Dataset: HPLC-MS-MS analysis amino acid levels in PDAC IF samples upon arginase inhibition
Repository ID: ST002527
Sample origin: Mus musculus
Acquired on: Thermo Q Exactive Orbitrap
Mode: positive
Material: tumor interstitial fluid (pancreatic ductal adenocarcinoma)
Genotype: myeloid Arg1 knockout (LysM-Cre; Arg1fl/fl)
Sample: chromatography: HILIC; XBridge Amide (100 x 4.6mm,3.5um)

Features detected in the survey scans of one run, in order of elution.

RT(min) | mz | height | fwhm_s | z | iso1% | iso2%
11.85 | 110.0712 | 2.8e4 | 55 | - | - | -
11.85 | 159.0762 | 2.6e4 | 27 | - | - | -
11.88 | 121.0940 | 3.0e5 | 41 | - | - | -
11.88 | 199.1426 | 5.7e4 | 20 | - | - | -
11.88 | 361.1281 | 5.0e4 | 18 | - | - | -
11.88 | 146.1590 | 4.1e4 | 49 | - | - | -
11.90 | 140.0901 | 8.9e4 | 9 | - | - | -
11.90 | 121.1003 | 8.6e4 | 56 | - | - | -
11.90 | 140.0516 | 6.8e4 | 11 | - | - | -
11.90 | 339.1457 | 4.1e4 | 27 | - | - | -
11.90 | 129.0545 | 3.3e4 | 76 | - | - | -
11.90 | 214.1798 | 2.8e4 | 12 | - | - | -
11.90 | 116.0899 | 2.8e4 | 24 | - | - | -
11.90 | 181.0969 | 2.7e4 | 76 | - | - | -
11.93 | 140.0988 | 1.4e5 | 11 | - | - | -
11.93 | 140.0883 | 1.0e5 | 26 | - | - | -
11.93 | 140.1183 | 1.0e5 | 12 | - | - | -
11.93 | 216.0194 | 7.5e4 | 32 | - | - | -
11.93 | 122.1006 | 6.6e4 | 21 | - | - | -
11.93 | 140.1647 | 6.5e4 | 27 | - | - | -
11.93 | 202.0435 | 2.5e4 | 17 | - | - | -
11.95 | 140.1021 | 4.4e5 | 33 | - | - | -
11.95 | 191.1387 | 4.4e5 | 26 | 1 | 9 | -
11.95 | 140.1033 | 3.1e5 | 23 | - | - | -
11.95 | 121.0873 | 1.6e5 | 35 | - | - | -
11.95 | 140.1289 | 6.9e4 | 16 | - | - | -
11.95 | 74.0722 | 5.6e4 | 44 | - | - | -
11.95 | 179.1282 | 4.5e4 | 27 | - | - | -
11.95 | 219.0812 | 3.9e4 | 38 | - | - | -
11.95 | 428.2857 | 3.8e4 | 20 | - | - | -
11.95 | 175.1087 | 3.6e4 | 33 | - | - | -
11.95 | 320.0783 | 2.9e4 | 15 | - | - | -
11.95 | 239.0788 | 2.8e4 | 24 | - | - | -
11.95 | 290.2321 | 2.7e4 | 76 | - | - | -
11.98 | 260.1966 | 5.8e5 | 23 | - | - | -
11.98 | 104.0868 | 3.8e4 | 38 | - | - | -
11.98 | 140.0835 | 2.8e4 | 14 | - | - | -
11.98 | 164.1077 | 2.7e4 | 20 | - | - | -
11.98 | 444.4036 | 2.6e4 | 20 | - | - | -
12.00 | 140.1200 | 6.3e4 | 30 | - | - | -
12.00 | 147.0781 | 5.4e4 | 38 | - | - | -
12.00 | 122.0924 | 4.7e4 | 41 | - | - | -
12.00 | 140.0924 | 3.9e4 | 18 | - | - | -
12.00 | 286.2129 | 3.3e4 | 30 | - | - | -
12.03 | 258.1099 | 3.8e5 | 6 | - | - | -
12.03 | 202.9690 | 3.5e5 | 6 | - | - | -
12.03 | 186.9950 | 3.2e5 | 8 | - | - | -
12.03 | 80.9478 | 2.9e5 | 10 | - | - | -
12.03 | 147.0760 | 2.4e5 | 8 | - | - | -
12.03 | 218.9429 | 1.7e5 | 6 | - | - | -
12.03 | 148.0036 | 1.7e5 | 8 | - | - | -
12.03 | 181.1195 | 9.7e4 | 8 | - | - | -
12.03 | 191.0765 | 8.3e4 | 30 | - | - | -
12.03 | 140.0690 | 7.5e4 | 5 | - | - | -
12.03 | 185.1179 | 6.5e4 | 12 | - | - | -
12.03 | 240.0379 | 4.3e4 | 30 | - | - | -
12.03 | 199.0907 | 3.4e4 | 32 | - | - | -
12.03 | 488.3571 | 3.1e4 | 64 | - | - | -
12.03 | 317.1549 | 2.9e4 | 26 | - | - | -
12.03 | 141.0481 | 2.7e4 | 8 | - | - | -
12.08 | 147.1062 | 6.9e4 | 12 | - | - | -
12.10 | 213.0745 | 1.5e5 | 35 | - | - | -
12.10 | 154.1297 | 7.2e4 | 32 | - | - | -
12.10 | 187.1312 | 5.1e4 | 30 | - | - | -
12.10 | 375.0974 | 3.3e4 | 29 | - | - | -
12.13 | 184.1236 | 6.0e5 | 33 | - | - | -
12.13 | 154.1235 | 3.2e5 | 32 | - | - | -
12.13 | 223.0828 | 1.5e5 | 38 | - | - | -
12.13 | 197.1005 | 1.4e5 | 36 | - | - | -
12.13 | 176.1161 | 9.3e4 | 29 | - | - | -
12.13 | 261.1998 | 8.1e4 | 18 | - | - | -
12.13 | 207.0504 | 7.6e4 | 36 | - | - | -
12.13 | 167.1034 | 3.3e4 | 32 | - | - | -
12.13 | 330.1776 | 3.1e4 | 33 | - | - | -
12.13 | 122.1030 | 2.7e4 | 13 | - | - | -
12.13 | 75.0917 | 2.6e4 | 19 | - | - | -
12.13 | 291.1795 | 2.6e4 | 17 | - | - | -
12.15 | 148.1097 | 1.0e5 | 32 | - | - | -
12.15 | 185.1184 | 9.6e4 | 23 | - | - | -
12.15 | 147.1066 | 8.2e4 | 32 | - | - | -
12.15 | 147.1177 | 6.3e4 | 32 | - | - | -
12.15 | 158.0923 | 4.2e4 | 30 | - | - | -
12.15 | 190.1561 | 3.1e4 | 23 | - | - | -
12.18 | 84.0807 | 2.6e5 | 55 | - | - | -
12.18 | 185.1407 | 2.7e4 | 20 | - | - | -
12.20 | 175.1109 | 9.0e4 | 35 | - | - | -
12.20 | 129.0546 | 2.8e4 | 85 | - | - | -
12.23 | 184.1299 | 1.9e5 | 27 | - | - | -
12.23 | 207.1088 | 1.8e5 | 38 | - | - | -
12.23 | 90.0945 | 7.0e4 | 48 | - | - | -
12.23 | 147.1078 | 5.0e4 | 17 | - | - | -
12.28 | 204.1227 | 2.7e5 | 11 | - | - | -
12.28 | 132.0768 | 1.9e5 | 11 | - | - | -
12.28 | 126.0218 | 1.3e5 | 12 | - | - | -
12.28 | 418.2424 | 2.5e4 | 85 | - | - | -
12.30 | 190.1628 | 4.7e5 | 28 | - | - | -
12.30 | 176.1391 | 2.9e5 | 6 | - | - | -
12.30 | 185.1339 | 8.6e4 | 26 | - | - | -
12.30 | 245.0806 | 6.9e4 | 30 | - | - | -
12.30 | 199.0009 | 5.8e4 | 158 | - | - | -
12.30 | 136.1001 | 5.4e4 | 36 | - | - | -
12.30 | 175.1253 | 5.2e4 | 29 | - | - | -
12.30 | 141.1141 | 4.9e4 | 18 | - | - | -
12.30 | 169.0960 | 3.8e4 | 80 | - | - | -
12.30 | 189.1676 | 3.7e4 | 17 | - | - | -
12.30 | 175.1291 | 3.5e4 | 32 | - | - | -
12.30 | 147.1205 | 3.4e4 | 32 | - | - | -
12.30 | 376.3411 | 2.9e4 | 150 | - | - | -
12.33 | 369.2488 | 1.6e5 | 24 | - | - | -
12.33 | 235.0564 | 2.9e4 | 26 | - | - | -
12.35 | 184.0648 | 5.2e4 | 30 | - | - | -
12.40 | 184.0661 | 5.4e4 | 17 | - | - | -
12.40 | 93.0650 | 3.4e4 | 157 | - | - | -
12.40 | 370.2522 | 3.0e4 | 23 | - | - | -
12.40 | 146.1597 | 2.9e4 | 9 | - | - | -
12.45 | 147.0782 | 5.7e4 | 20 | - | - | -
12.48 | 433.3302 | 2.6e4 | 58 | - | - | -
12.50 | 158.0122 | 1.0e5 | 193 | - | - | -
12.53 | 419.3147 | 7.4e4 | 210 | - | - | -
12.53 | 122.0797 | 5.4e4 | 33 | - | - | -
12.61 | 204.1228 | 3.9e5 | 21 | 1 | 7 | -
12.61 | 162.1123 | 3.1e5 | 23 | 1 | 8 | -
12.61 | 132.0768 | 2.3e5 | 23 | - | - | -
12.61 | 160.1330 | 2.0e5 | 24 | - | - | -
12.63 | 146.1589 | 3.9e4 | 30 | - | - | -
12.63 | 166.0512 | 2.9e4 | 72 | - | - | -
12.66 | 325.1599 | 7.2e4 | 23 | - | - | -
12.70 | 176.1392 | 2.9e5 | 20 | - | - | -
12.70 | 126.0219 | 1.6e5 | 20 | - | - | -
12.70 | 105.1103 | 1.4e5 | 20 | - | - | -
12.83 | 140.1033 | 5.0e4 | 23 | - | - | -
12.86 | 155.0870 | 7.5e4 | 102 | - | - | -
12.86 | 351.1574 | 5.6e4 | 116 | - | - | -
12.86 | 258.2174 | 3.0e4 | 89 | - | - | -
12.86 | 367.0932 | 2.5e4 | 56 | - | - | -
12.88 | 146.1590 | 4.6e4 | 18 | - | - | -
12.93 | 175.1439 | 4.4e5 | 29 | 1 | 8 | -
12.96 | 146.1595 | 4.6e4 | 29 | - | - | -
13.04 | 158.1728 | 9.0e4 | 49 | - | - | -
13.09 | 251.1995 | 2.6e4 | 40 | - | - | -
13.19 | 298.1868 | 6.5e4 | 29 | - | - | -
13.22 | 123.0552 | 6.6e5 | 26 | - | - | -
13.24 | 159.1489 | 5.6e4 | 43 | - | - | -
13.34 | 206.1517 | 1.7e5 | 23 | - | - | -
13.37 | 146.1601 | 4.8e4 | 12 | - | - | -
13.42 | 206.6535 | 3.6e4 | 18 | - | - | -
13.45 | 146.1591 | 5.8e4 | 72 | - | - | -
13.45 | 372.3464 | 3.6e4 | 40 | - | - | -
13.47 | 346.3309 | 2.6e5 | 40 | 1 | 22 | -
13.47 | 344.3153 | 3.0e4 | 37 | - | - | -
13.50 | 286.2485 | 2.2e5 | 40 | 1 | 15 | -
13.50 | 318.2997 | 5.6e4 | 39 | - | - | -
13.91 | 74.0964 | 5.7e5 | 92 | - | - | -
14.11 | 146.1711 | 8.7e4 | 20 | - | - | -
14.11 | 146.1603 | 7.5e4 | 8 | - | - | -
14.11 | 160.1805 | 2.7e4 | 42 | - | - | -
14.14 | 146.1590 | 7.8e4 | 23 | - | - | -
14.19 | 146.1698 | 6.8e4 | 15 | - | - | -
14.22 | 444.3312 | 6.4e4 | 17 | 1 | 27 | -
14.22 | 400.3049 | 4.0e4 | 17 | - | - | -
14.24 | 488.3576 | 4.6e4 | 26 | - | - | -
14.24 | 414.3206 | 3.2e4 | 26 | - | - | -
14.24 | 458.3452 | 2.9e4 | 24 | - | - | -
14.27 | 346.3309 | 3.5e5 | 26 | 1 | 22 | -
14.27 | 344.3155 | 3.3e4 | 23 | - | - | -
14.29 | 318.2998 | 6.9e4 | 28 | - | - | -
14.29 | 372.3465 | 5.7e4 | 24 | - | - | -
14.39 | 374.3624 | 2.5e4 | 20 | - | - | -
14.70 | 123.0552 | 6.4e5 | 6 | - | - | -
14.73 | 176.1391 | 2.9e4 | 17 | - | - | -
14.88 | 262.9818 | 2.5e4 | 17 | - | - | -
